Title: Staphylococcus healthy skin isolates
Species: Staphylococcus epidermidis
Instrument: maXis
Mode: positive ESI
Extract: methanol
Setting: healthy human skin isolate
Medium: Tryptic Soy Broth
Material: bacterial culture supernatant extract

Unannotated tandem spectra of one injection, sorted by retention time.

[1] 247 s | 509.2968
{281.1468, 999}
{394.2264, 623}
{229.1531, 571}
{116.0677, 282}
{509.2936, 237}
{395.2414, 214}
{255.1133, 197}
{491.2551, 188}
{227.1173, 181}
{186.0404, 165}
{183.1494, 153}
{264.1314, 153}
{319.1202, 134}
{183.1060, 132}
{245.0902, 132}
{282.1329, 132}
{436.2003, 132}
{136.0807, 129}

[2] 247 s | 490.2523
{229.1500, 999}
{116.0692, 818}
{230.1537, 534}
{215.1470, 420}
{359.1631, 348}
{229.1209, 299}
{185.1720, 280}
{148.0650, 272}
{410.2823, 246}
{343.1379, 238}
{172.1502, 235}
{235.0682, 235}
{88.0342, 227}
{149.0748, 227}
{209.0863, 227}
{213.1176, 220}
{225.1523, 220}
{360.1912, 220}

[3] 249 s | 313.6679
{116.0700, 999}
{273.1330, 968}
{301.1308, 724}
{206.0529, 362}
{200.1653, 336}
{178.0639, 293}
{274.1363, 178}
{160.0519, 162}
{295.2337, 158}
{188.0447, 125}
{211.1484, 124}
{86.0911, 89}
{183.1476, 66}
{302.1386, 61}
{205.0756, 60}
{255.1293, 59}
{296.2250, 50}
{117.0551, 49}

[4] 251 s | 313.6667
{116.0704, 999}
{273.1337, 711}
{301.1292, 496}
{116.0425, 162}
{206.0483, 149}
{277.2134, 145}
{182.1355, 143}
{160.0427, 106}
{211.1387, 106}
{200.1663, 96}
{118.0693, 83}
{253.1517, 75}
{107.0642, 72}
{274.1312, 70}
{304.1276, 66}
{231.1719, 64}
{282.0751, 63}
{178.0504, 62}

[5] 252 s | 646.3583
{360.1923, 999}
{646.3572, 534}
{229.1503, 330}
{361.1948, 309}
{263.1431, 258}
{259.1711, 214}
{287.1739, 196}
{233.1263, 185}
{172.0961, 175}
{344.1822, 167}
{211.0964, 165}
{245.1243, 165}
{299.1693, 161}
{644.3589, 161}
{227.1043, 152}
{167.1216, 148}
{245.1057, 148}
{308.1432, 148}

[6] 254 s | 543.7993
{116.0708, 999}
{229.1529, 411}
{230.1549, 169}
{245.1291, 140}
{215.1426, 110}
{261.1260, 110}
{217.1111, 88}
{358.1797, 83}
{505.2557, 83}
{337.1631, 70}
{474.2692, 70}
{420.1536, 68}
{266.1490, 65}
{475.3117, 64}
{279.0902, 61}
{209.1506, 60}
{360.1696, 59}
{376.1621, 59}

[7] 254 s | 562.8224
{229.1545, 999}
{230.1160, 885}
{244.1313, 794}
{344.1730, 735}
{342.1814, 725}
{455.2547, 625}
{227.1020, 616}
{171.1492, 557}
{116.0717, 406}
{263.1371, 392}
{217.1195, 370}
{193.0928, 351}
{227.0761, 347}
{199.1431, 342}
{439.7640, 342}
{230.1486, 329}
{245.1238, 324}
{284.1056, 315}

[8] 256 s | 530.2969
{229.1538, 999}
{530.3037, 834}
{230.1603, 416}
{330.1233, 221}
{255.1064, 205}
{323.1929, 189}
{285.1754, 178}
{399.1424, 175}
{255.1469, 173}
{227.1166, 170}
{331.1592, 167}
{155.0906, 165}
{247.1424, 162}
{428.1894, 159}
{386.1519, 154}
{213.0498, 149}
{217.1446, 149}
{271.1530, 146}

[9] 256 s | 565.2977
{230.1124, 999}
{221.0933, 367}
{193.0990, 350}
{344.1815, 209}
{231.1200, 172}
{226.1164, 169}
{199.1490, 140}
{229.1478, 93}
{446.2083, 90}
{200.1482, 86}
{227.1031, 84}
{418.2033, 75}
{342.1801, 71}
{198.1207, 69}
{133.0611, 67}
{232.1156, 64}
{345.1906, 63}
{353.1919, 62}

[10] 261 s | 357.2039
{247.1169, 999}
{275.1111, 406}
{229.1522, 322}
{248.1298, 298}
{259.2118, 291}
{245.1119, 284}
{179.0546, 244}
{86.0967, 227}
{211.1669, 217}
{338.1870, 210}
{165.1632, 196}
{243.1779, 196}
{193.1451, 186}
{214.0933, 180}
{175.1498, 173}
{227.0774, 169}
{129.0667, 166}
{205.0664, 166}

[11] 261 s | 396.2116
{229.1532, 999}
{325.1384, 419}
{353.1396, 340}
{273.1284, 175}
{394.1589, 165}
{258.0672, 156}
{239.0458, 149}
{171.1138, 140}
{211.1403, 140}
{167.1259, 133}
{132.0992, 126}
{306.0793, 123}
{230.1448, 119}
{183.1489, 116}
{250.1372, 116}
{325.1909, 107}
{235.1040, 102}
{286.1741, 102}

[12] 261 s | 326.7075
{213.0649, 999}
{185.0685, 917}
{244.1284, 741}
{186.0770, 634}
{167.0589, 423}
{280.1492, 412}
{169.1312, 394}
{88.0377, 283}
{170.1378, 269}
{290.0555, 247}
{214.0681, 215}
{305.0374, 215}
{184.1472, 204}
{245.1252, 197}
{244.1689, 190}
{168.0636, 179}
{267.0825, 175}
{281.1319, 158}

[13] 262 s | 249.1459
{249.1455, 999}
{166.0907, 112}

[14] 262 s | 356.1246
{310.1172, 999}
{338.1072, 754}
{340.1967, 322}
{339.1104, 315}
{292.1036, 312}
{183.1688, 235}
{220.1003, 228}
{264.1137, 228}
{354.2127, 228}
{185.0527, 214}
{341.2191, 200}
{273.1330, 182}
{311.1148, 182}
{354.1572, 182}
{211.1400, 179}
{253.0226, 172}
{321.2080, 172}
{147.0797, 161}

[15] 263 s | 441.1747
{266.1275, 999}
{441.1733, 573}
{294.1272, 356}
{439.2778, 253}
{296.1066, 208}
{266.0940, 177}
{267.1307, 172}
{279.1399, 159}
{167.0576, 148}
{185.0909, 141}
{213.0653, 126}
{212.0804, 121}
{250.2056, 121}
{209.1217, 110}
{187.1041, 108}
{360.2503, 108}
{116.0625, 107}
{231.1859, 103}

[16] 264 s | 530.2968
{229.1565, 999}
{230.1527, 306}
{530.3024, 244}
{234.0518, 186}
{136.0398, 183}
{296.1129, 175}
{328.2296, 173}
{183.1119, 165}
{183.1454, 159}
{399.2026, 159}
{116.0253, 151}
{273.1083, 151}
{284.1472, 149}
{216.1371, 144}
{227.1195, 141}
{223.1615, 135}
{426.2460, 135}
{101.0535, 133}

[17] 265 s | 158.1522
{158.1523, 999}
{138.9912, 185}

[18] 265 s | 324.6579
{244.1279, 999}
{183.1457, 604}
{273.1330, 334}
{280.1428, 313}
{274.1422, 308}
{321.7993, 300}
{185.1642, 295}
{159.1360, 287}
{116.0750, 274}
{197.1120, 252}
{123.0495, 243}
{229.1983, 239}
{169.1360, 217}
{165.0581, 213}
{246.1012, 209}
{302.1364, 209}
{227.1032, 182}
{299.1531, 178}

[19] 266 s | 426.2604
{215.1302, 999}
{216.1492, 275}
{293.1080, 263}
{383.1783, 259}
{426.2563, 255}
{115.0857, 251}
{262.1052, 235}
{341.1797, 222}
{184.1338, 218}
{349.1702, 210}
{410.1900, 210}
{248.1340, 206}
{278.1077, 190}
{321.2084, 186}
{264.1103, 178}
{321.1689, 170}
{181.0836, 162}
{214.9646, 162}

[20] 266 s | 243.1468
{243.1499, 999}
{214.1071, 142}
{204.0202, 89}
{172.0881, 82}
{163.1088, 73}
{213.0945, 72}
{215.1205, 40}
{210.1119, 26}

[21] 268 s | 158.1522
{158.1514, 999}
{98.9816, 239}
{132.0799, 219}
{142.1493, 125}
{141.9955, 106}

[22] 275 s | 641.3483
{344.1832, 999}
{345.1813, 253}
{227.1034, 192}
{199.1086, 183}
{229.1263, 157}
{338.1869, 130}
{217.1381, 116}
{583.3148, 109}
{86.0992, 90}
{328.1707, 88}
{245.0961, 84}
{133.0863, 82}
{342.1875, 81}
{233.1472, 80}
{357.2075, 80}
{227.0800, 78}
{101.0697, 76}
{229.0992, 76}

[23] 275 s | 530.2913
{229.1528, 999}
{530.2991, 671}
{510.3528, 302}
{399.2177, 275}
{245.1866, 245}
{229.1281, 241}
{302.1462, 234}
{504.1640, 215}
{444.1649, 211}
{220.1000, 200}
{282.0764, 189}
{235.1361, 173}
{527.5798, 173}
{386.1860, 158}
{424.1307, 158}
{214.1259, 147}
{217.1299, 140}
{314.2084, 132}

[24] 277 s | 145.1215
{145.1241, 999}
{103.0758, 191}
{75.0414, 121}
{128.0720, 96}
{95.0454, 91}
{89.0580, 86}
{122.0218, 81}
{128.1684, 78}
{103.9496, 73}
{86.0979, 71}
{117.0867, 66}
{104.0083, 53}

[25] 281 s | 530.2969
{229.1600, 999}
{340.1019, 333}
{376.2187, 279}
{203.1247, 270}
{280.1538, 262}
{344.1801, 254}
{369.2397, 254}
{302.1529, 221}
{283.0475, 216}
{237.1274, 212}
{350.9133, 212}
{93.0693, 208}
{316.1700, 191}
{183.1477, 179}
{292.1118, 179}
{156.0984, 175}
{471.3285, 171}
{527.3315, 171}

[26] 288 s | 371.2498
{229.1552, 999}
{273.1280, 396}
{301.1320, 197}
{230.1341, 178}
{232.1256, 161}
{301.0707, 159}
{330.1625, 148}
{371.2536, 146}
{142.9558, 140}
{212.1368, 131}
{231.1237, 127}
{292.0951, 123}
{98.9809, 114}
{225.1551, 114}
{278.1364, 106}
{237.1503, 104}
{333.0224, 104}
{183.1396, 102}

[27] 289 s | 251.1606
{251.1605, 999}
{249.2127, 146}
{211.0838, 131}
{191.9176, 91}
{175.9217, 70}

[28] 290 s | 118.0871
{118.0860, 999}
{100.0398, 127}

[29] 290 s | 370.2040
{229.1546, 999}
{273.1301, 639}
{302.1252, 267}
{211.0434, 263}
{237.1006, 255}
{188.0390, 243}
{274.0589, 230}
{206.0464, 226}
{227.0963, 222}
{274.1465, 214}
{196.1724, 210}
{347.0872, 206}
{355.1668, 202}
{237.1932, 198}
{301.0801, 194}
{231.1254, 190}
{253.0817, 186}
{274.1254, 186}

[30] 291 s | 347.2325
{200.1617, 999}
{347.2310, 412}
{229.1574, 266}
{202.1772, 250}
{201.1649, 229}
{156.0785, 221}
{172.0536, 221}
{201.1391, 216}
{205.1289, 191}
{213.0466, 187}
{289.1779, 175}
{287.0604, 166}
{210.1064, 162}
{251.1328, 142}
{327.2325, 112}
{269.0038, 83}
{197.8491, 75}

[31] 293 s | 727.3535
{326.2052, 999}
{374.1600, 500}
{612.2977, 452}
{402.1635, 370}
{183.1513, 351}
{261.0816, 327}
{211.1400, 310}
{727.3459, 287}
{375.1552, 272}
{307.0803, 232}
{211.1079, 134}
{289.0712, 132}
{279.0884, 125}
{179.1456, 124}
{326.1620, 122}
{612.2522, 117}
{234.0669, 104}
{397.1935, 98}

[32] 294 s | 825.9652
{825.9569, 999}
{693.9385, 207}
{261.9001, 173}
{711.9442, 161}
{455.3518, 149}
{473.2816, 144}
{285.0840, 141}
{469.9293, 139}
{229.1523, 136}
{225.9244, 134}
{271.9335, 127}
{358.1579, 127}
{295.1097, 124}
{356.2001, 124}
{284.0900, 117}
{588.0427, 115}
{265.9033, 112}
{717.3637, 112}

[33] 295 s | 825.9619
{825.9722, 999}
{544.9500, 296}
{248.9164, 289}
{639.2585, 285}
{473.2892, 274}
{273.1524, 249}
{364.9499, 249}
{230.1048, 245}
{581.9470, 216}
{274.1076, 213}
{543.7491, 213}
{290.8887, 195}
{657.9244, 195}
{372.8236, 191}
{185.1623, 188}
{785.4440, 180}
{433.0722, 177}
{229.1533, 173}

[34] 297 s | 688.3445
{326.2066, 999}
{335.1483, 562}
{363.1414, 438}
{268.0716, 430}
{573.2814, 310}
{183.1465, 284}
{211.1431, 263}
{688.3445, 254}
{327.2111, 196}
{336.1512, 134}
{574.2874, 120}
{460.2016, 115}
{250.0580, 93}
{364.1453, 84}
{229.1535, 82}
{116.0713, 74}
{212.1458, 67}
{269.0708, 56}

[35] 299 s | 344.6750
{116.0708, 999}
{268.0709, 505}
{335.1580, 502}
{279.0894, 232}
{335.1259, 226}
{118.0800, 203}
{336.1648, 195}
{251.0688, 186}
{212.1434, 180}
{293.0943, 171}
{211.1433, 168}
{150.0450, 163}
{161.9926, 163}
{170.1157, 163}
{261.2254, 145}
{117.0754, 136}
{325.2798, 128}
{329.1083, 128}

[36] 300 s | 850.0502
{808.0012, 999}
{809.0110, 233}
{331.1498, 148}
{507.1225, 113}
{302.1200, 111}
{226.1164, 107}
{530.2344, 102}
{615.8871, 102}
{523.9476, 99}
{554.8895, 99}
{231.0668, 93}
{464.2851, 93}
{694.7865, 93}
{491.1740, 90}
{547.3537, 88}
{566.9462, 88}
{576.3786, 88}
{246.9212, 85}

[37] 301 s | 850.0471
{808.0135, 999}
{850.0581, 599}
{808.9944, 277}
{807.9417, 260}
{675.9852, 201}
{245.9362, 191}
{101.0618, 158}
{227.9224, 154}
{563.9630, 148}
{485.8573, 146}
{676.9730, 144}
{271.9327, 135}
{657.9805, 135}
{655.9924, 133}
{403.1575, 131}
{583.9817, 125}
{228.9032, 123}
{299.9285, 123}

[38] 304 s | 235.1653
{235.1652, 999}
{159.0534, 126}
{155.9720, 117}
{139.8838, 73}
{219.1357, 66}
{175.0259, 44}

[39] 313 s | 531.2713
{119.0847, 999}
{531.2718, 345}
{263.1263, 161}
{397.2029, 123}
{120.0894, 115}
{133.0646, 112}
{307.1166, 73}
{111.0455, 42}
{415.2089, 38}
{120.0731, 36}
{235.1501, 35}
{281.1404, 31}

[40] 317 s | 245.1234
{193.1509, 999}
{108.8776, 624}
{188.0273, 375}

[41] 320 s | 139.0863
{139.0842, 999}
{121.0711, 192}
{96.9726, 114}
{98.9841, 110}

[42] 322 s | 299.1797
{299.1774, 999}
{239.2319, 175}
{117.0900, 165}
{257.2455, 165}
{279.2357, 129}
{234.2209, 122}
{241.1163, 117}
{297.2343, 109}
{280.2156, 96}
{209.1073, 89}
{275.2651, 81}
{297.2051, 79}

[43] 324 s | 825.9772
{415.2503, 999}
{409.2393, 906}
{693.9327, 906}
{444.1975, 760}
{263.8956, 733}
{581.9203, 720}
{212.1058, 693}
{337.9446, 679}
{264.8944, 666}
{274.9245, 666}
{211.1416, 653}
{166.0606, 613}
{225.1093, 613}
{726.3317, 586}
{233.1284, 573}
{649.1615, 573}
{367.1886, 559}
{254.9306, 547}

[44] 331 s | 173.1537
{173.1510, 999}
{103.0733, 131}
{137.1302, 129}
{131.9281, 120}
{89.0455, 118}
{85.1030, 113}
{107.9535, 104}
{114.0884, 80}
{167.9389, 75}
{144.0076, 40}

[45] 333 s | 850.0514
{808.0046, 999}
{437.1992, 410}
{809.0036, 364}
{267.1274, 316}
{289.0800, 221}
{248.9189, 180}
{675.9830, 169}
{543.9575, 152}
{438.2053, 146}
{129.0981, 133}
{268.9314, 131}
{303.1571, 125}
{403.1405, 125}
{414.1958, 124}
{120.0703, 120}
{357.1246, 120}
{543.2957, 119}
{675.9502, 112}

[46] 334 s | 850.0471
{807.9993, 999}
{808.9900, 219}
{675.9928, 178}
{542.2924, 133}
{451.9256, 121}
{318.9243, 107}
{543.9611, 107}
{807.7663, 107}
{234.0975, 105}
{245.9176, 101}
{517.1724, 101}
{563.9724, 101}
{807.8535, 101}
{381.2209, 96}
{343.2620, 94}
{437.1839, 92}
{432.0847, 88}
{215.1329, 86}

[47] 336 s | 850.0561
{808.0078, 999}
{493.2523, 644}
{675.9939, 345}
{379.2403, 224}
{326.9601, 198}
{194.9640, 188}
{373.1807, 164}
{850.0516, 164}
{221.9538, 159}
{563.9615, 154}
{807.8748, 145}
{808.9836, 138}
{752.5040, 133}
{195.0084, 128}
{266.1713, 116}
{807.6093, 113}
{494.2310, 111}
{525.3480, 111}

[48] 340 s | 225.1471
{225.1449, 999}
{201.1282, 242}
{181.0532, 226}
{201.0013, 222}
{96.0931, 217}
{207.0531, 201}
{197.1216, 134}
{205.7749, 75}

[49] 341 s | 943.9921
{943.9910, 999}
{503.0298, 345}
{940.9628, 305}
{699.3520, 275}
{742.2711, 255}
{417.0384, 240}
{546.9619, 240}
{185.0743, 230}
{448.8109, 230}
{550.8678, 190}
{633.0208, 180}
{735.0806, 175}
{457.2490, 170}
{686.1016, 170}
{701.2418, 155}
{738.0941, 150}
{688.3151, 130}
{238.0801, 110}

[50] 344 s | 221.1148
{165.0512, 999}
{193.1092, 472}
{175.1119, 451}
{194.1204, 430}
{137.0592, 305}

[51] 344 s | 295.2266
{295.2263, 999}
{221.1155, 900}
{277.1795, 566}
{278.1835, 283}
{277.2108, 210}
{193.1159, 154}
{249.2074, 109}
{163.0738, 107}
{180.0880, 103}
{222.1174, 94}
{199.1572, 86}
{278.1354, 86}
{293.1788, 45}
{233.9517, 32}

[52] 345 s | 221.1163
{221.1135, 999}
{166.0600, 189}
{163.1451, 165}
{162.0379, 162}
{123.1182, 128}
{167.0574, 128}
{198.9696, 122}
{165.0533, 110}
{204.0351, 104}
{159.0957, 79}
{188.9566, 55}

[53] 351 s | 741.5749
{371.2900, 999}
{372.2962, 368}
{415.2432, 198}
{247.0385, 194}
{371.2390, 188}
{586.0192, 174}
{381.8745, 170}
{245.0989, 164}
{606.3316, 150}
{361.1750, 143}
{393.2658, 140}
{98.1044, 136}
{475.2339, 136}
{382.4560, 126}
{543.1362, 116}
{545.1519, 116}
{546.1589, 116}
{740.0558, 112}

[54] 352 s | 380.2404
{380.2458, 999}
{303.1159, 68}
{155.0386, 66}
{167.0835, 66}
{362.2392, 60}
{378.4030, 37}

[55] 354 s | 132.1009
{132.1009, 999}
{86.0967, 279}

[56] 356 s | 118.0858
{118.0868, 999}
{87.3043, 55}

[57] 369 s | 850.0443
{808.0038, 999}
{850.0483, 345}
{426.3168, 194}
{675.9711, 189}
{563.9710, 186}
{255.9157, 181}
{809.0080, 178}
{808.9171, 167}
{228.9110, 157}
{655.9927, 154}
{459.3093, 151}
{583.9315, 151}
{616.9987, 151}
{808.9717, 146}
{436.3365, 144}
{475.1288, 144}
{807.9129, 144}
{180.0637, 135}

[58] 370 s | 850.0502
{807.9941, 999}
{436.3185, 339}
{808.9927, 271}
{431.8850, 255}
{809.0335, 201}
{437.3166, 193}
{807.9244, 193}
{149.9496, 171}
{675.9789, 140}
{319.9482, 127}
{438.8562, 107}
{543.9771, 107}
{343.9535, 105}
{807.8745, 97}
{307.2231, 95}
{456.7369, 90}
{407.2494, 88}
{431.9437, 88}

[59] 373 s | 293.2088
{293.2086, 999}
{249.2236, 131}
{251.1571, 94}
{291.2357, 92}
{288.0826, 76}
{233.0484, 73}

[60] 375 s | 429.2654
{411.3293, 999}
{227.0639, 302}
{179.1057, 292}
{221.2392, 257}
{332.1579, 257}
{412.3169, 257}
{173.0283, 213}
{190.1181, 193}
{127.0900, 163}
{285.0805, 153}
{311.2976, 94}
{408.0809, 89}

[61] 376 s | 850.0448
{808.0093, 999}
{809.0162, 583}
{227.9285, 447}
{407.2902, 272}
{543.9235, 250}
{383.8408, 232}
{415.2611, 210}
{561.9374, 210}
{677.9797, 202}
{814.2453, 202}
{809.4295, 188}
{636.9105, 184}
{451.9494, 180}
{785.4045, 180}
{810.0057, 180}
{247.9331, 175}
{563.9551, 175}
{802.3510, 175}

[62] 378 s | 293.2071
{293.2035, 999}
{291.1991, 133}
{251.1322, 99}
{257.0777, 80}
{109.1022, 73}

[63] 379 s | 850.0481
{808.0056, 999}
{850.0568, 313}
{809.0037, 244}
{543.9722, 206}
{431.9500, 183}
{444.8653, 145}
{676.9835, 141}
{751.2292, 141}
{676.0022, 135}
{807.9170, 135}
{435.2284, 130}
{604.5888, 128}
{788.0353, 126}
{353.2684, 124}
{583.9231, 118}
{384.7306, 116}
{316.9968, 111}
{500.9955, 111}

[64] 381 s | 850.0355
{808.0070, 999}
{808.9892, 396}
{452.9302, 349}
{850.0258, 321}
{675.9515, 302}
{278.2054, 274}
{807.9086, 247}
{694.9910, 231}
{346.2356, 212}
{157.1023, 188}
{216.9516, 180}
{531.9957, 172}
{359.9460, 168}
{695.9966, 168}
{444.9119, 165}
{656.9939, 165}
{328.7560, 161}
{449.9576, 161}

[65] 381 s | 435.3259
{197.1008, 999}
{239.1640, 999}
{174.0212, 903}
{188.8802, 826}
{285.1062, 788}
{284.8429, 749}
{415.1686, 749}
{238.9062, 518}
{257.9607, 442}
{390.3246, 442}
{136.0757, 403}
{300.2247, 365}
{238.0501, 250}

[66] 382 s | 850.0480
{808.0040, 999}
{850.0377, 380}
{809.0242, 163}
{382.1124, 159}
{259.9320, 154}
{676.9964, 122}
{216.9554, 113}
{305.0916, 110}
{297.9314, 108}
{523.9833, 106}
{291.9146, 103}
{563.9688, 103}
{228.9016, 101}
{808.9133, 98}
{696.9715, 96}
{543.9861, 94}
{320.9292, 91}
{469.9374, 89}

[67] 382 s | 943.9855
{943.9781, 999}
{498.2662, 307}
{888.3809, 257}
{377.1256, 252}
{245.1166, 237}
{323.2577, 228}
{797.3868, 183}
{863.9413, 183}
{414.2065, 178}
{632.9572, 163}
{578.1114, 119}
{558.6281, 114}
{805.4014, 94}
{246.8465, 54}

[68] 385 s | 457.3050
{457.3021, 999}
{413.1097, 169}
{413.3327, 125}
{437.3355, 96}
{455.2715, 87}
{413.1700, 70}

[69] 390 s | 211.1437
{211.1398, 999}
{183.1520, 122}
{166.1275, 81}
{98.0517, 71}
{193.1582, 65}
{149.0530, 63}
{138.1290, 60}

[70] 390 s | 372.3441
{372.3417, 999}
{283.2649, 557}
{134.0441, 254}
{212.1393, 135}
{246.0667, 122}
{227.1329, 117}
{284.2512, 108}
{88.0383, 102}
{104.0402, 93}
{271.0479, 75}
{353.2134, 73}
{303.0229, 69}
{156.0788, 53}
{323.0666, 33}
{330.6666, 33}

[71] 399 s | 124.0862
{124.0854, 999}
{123.0929, 206}

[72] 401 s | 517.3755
{517.3783, 999}
{215.9683, 103}
{187.0148, 101}
{332.8448, 101}
{206.1301, 94}
{301.2021, 87}
{281.0946, 78}
{461.4134, 73}
{164.9105, 66}
{447.2166, 66}
{215.0228, 59}
{481.1767, 57}
{355.9179, 31}

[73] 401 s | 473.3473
{473.3462, 999}
{283.1758, 59}
{209.1227, 49}
{471.3431, 49}
{457.2981, 46}
{224.8948, 45}
{375.2472, 39}
{428.8835, 36}
{399.9240, 25}
{422.1568, 25}
{451.0735, 22}
{98.9272, 16}
{305.7892, 16}
{117.0827, 13}

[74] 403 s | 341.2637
{341.2650, 999}
{328.8337, 157}
{262.1814, 125}
{305.8508, 89}
{128.8608, 51}
